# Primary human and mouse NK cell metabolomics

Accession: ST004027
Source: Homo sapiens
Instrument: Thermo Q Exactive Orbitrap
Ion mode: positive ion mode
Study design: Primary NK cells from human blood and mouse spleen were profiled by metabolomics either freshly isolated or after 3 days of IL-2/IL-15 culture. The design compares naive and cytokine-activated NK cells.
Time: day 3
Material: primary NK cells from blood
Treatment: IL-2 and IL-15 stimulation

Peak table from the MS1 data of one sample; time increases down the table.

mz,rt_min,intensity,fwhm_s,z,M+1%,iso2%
380.094,7.89,3.8e4,19,-,-,-
114.055,7.89,2.9e4,44,-,-,-
981.944,7.89,2.9e4,25,-,-,-
193.158,7.89,2.1e4,22,-,-,-
220.081,7.95,1.3e5,16,-,-,-
267.097,7.95,1.1e5,12,-,-,-
131.047,7.95,9.3e4,16,-,-,-
981.611,7.95,8.1e4,19,-,-,-
339.064,7.95,5.9e4,16,-,-,-
113.071,7.95,5.8e4,15,-,-,-
86.097,7.95,5.7e4,47,-,-,-
260.073,7.95,5.6e4,9,-,-,-
967.269,7.95,5.5e4,32,-,-,-
333.059,7.95,5.3e4,16,-,-,-
883.449,7.95,4.2e4,32,2,77,-
942.954,7.95,1.7e4,35,-,-,-
375.089,8.00,1.1e5,13,-,-,-
98.983,8.00,8.6e4,22,-,-,-
328.110,8.00,8.4e4,12,-,-,-
883.549,8.00,6.4e4,19,-,-,-
981.385,8.00,6.2e4,19,3,124,-
211.056,8.00,5.4e4,16,-,-,-
259.139,8.00,5.1e4,13,-,-,-
361.059,8.00,4.8e4,29,-,-,-
158.081,8.00,2.9e4,77,-,-,-
965.488,8.00,2.5e4,44,-,-,-
250.093,8.05,1.1e5,19,-,-,-
531.501,8.05,1.0e5,107,3,95,-
184.048,8.05,6.9e4,28,-,-,-
967.157,8.05,3.3e4,25,3,146,-
532.502,8.05,3.0e4,22,-,-,-
399.880,8.05,2.4e4,25,-,-,-
98.981,8.05,1.9e4,22,-,-,-
151.112,8.05,1.6e4,44,-,-,-
417.142,8.10,9.9e4,16,-,-,-
944.548,8.10,6.2e4,22,-,-,-
298.096,8.10,5.3e4,19,-,-,-
449.087,8.10,5.2e4,13,-,-,-
858.864,8.10,4.5e4,44,-,-,-
548.170,8.10,4.4e4,16,-,-,-
286.590,8.10,4.0e4,16,-,-,-
80.973,8.10,3.9e4,13,-,-,-
88.112,8.10,3.7e4,16,-,-,-
859.048,8.10,3.4e4,25,-,-,-
71.073,8.10,2.8e4,10,-,-,-
184.089,8.16,1.1e5,22,-,-,-
166.063,8.16,9.6e4,16,-,-,-
184.055,8.16,9.4e4,22,-,-,-
284.032,8.16,7.3e4,22,-,-,-
263.049,8.16,5.4e4,26,-,-,-
187.000,8.16,4.6e4,16,-,-,-
425.043,8.16,4.1e4,13,-,-,-
182.085,8.16,3.6e4,67,-,-,-
205.086,8.16,3.1e4,56,-,-,-
473.137,8.16,3.1e4,13,-,-,-
857.312,8.16,2.9e4,26,-,-,-
178.008,8.21,1.2e5,13,-,-,-
339.079,8.21,9.2e4,13,-,-,-
944.751,8.21,9.2e4,35,-,-,-
184.045,8.21,6.4e4,22,-,-,-
340.027,8.21,4.7e4,26,-,-,-
944.853,8.21,4.0e4,35,-,-,-
176.092,8.21,3.4e4,48,-,-,-
332.094,8.27,7.6e4,13,-,-,-
170.129,8.27,5.5e4,13,-,-,-
577.209,8.32,4.9e4,22,-,-,-
341.155,8.32,3.6e4,19,-,-,-
360.149,8.32,3.5e4,51,-,-,-
208.117,8.32,2.1e4,25,-,-,-
166.086,8.32,1.5e4,42,-,-,-
119.090,8.32,1.4e4,42,-,-,-
274.091,8.37,1.2e5,13,-,-,-
973.863,8.37,5.6e4,16,-,-,-
973.963,8.37,3.4e4,16,-,-,-
946.151,8.37,3.3e4,13,-,-,-
229.199,8.37,2.5e4,49,-,-,-
198.185,8.37,1.9e4,46,-,-,-
123.080,8.37,1.8e4,46,-,-,-
99.056,8.37,1.7e4,163,-,-,-
170.081,8.37,1.3e4,36,-,-,-
212.084,8.42,1.2e5,63,-,-,-
560.078,8.42,9.9e4,13,-,-,-
319.504,8.42,9.0e4,36,-,-,-
176.055,8.42,8.8e4,19,-,-,-
306.118,8.42,8.7e4,16,-,-,-
85.027,8.42,7.9e4,19,-,-,-
713.238,8.42,7.0e4,16,-,-,-
553.226,8.42,6.5e4,16,-,-,-
212.080,8.42,5.4e4,32,-,-,-
310.310,8.42,5.2e4,173,-,-,-
163.060,8.42,4.3e4,16,-,-,-
144.982,8.42,4.2e4,101,-,-,-
705.246,8.42,4.1e4,13,-,-,-
140.011,8.42,4.0e4,32,-,-,-
400.243,8.42,3.6e4,68,-,-,-
85.026,8.42,3.5e4,13,-,-,-
193.158,8.42,3.3e4,39,-,-,-
195.088,8.42,3.1e4,22,-,-,-
325.112,8.42,2.7e4,16,-,-,-
118.065,8.42,2.6e4,74,-,-,-
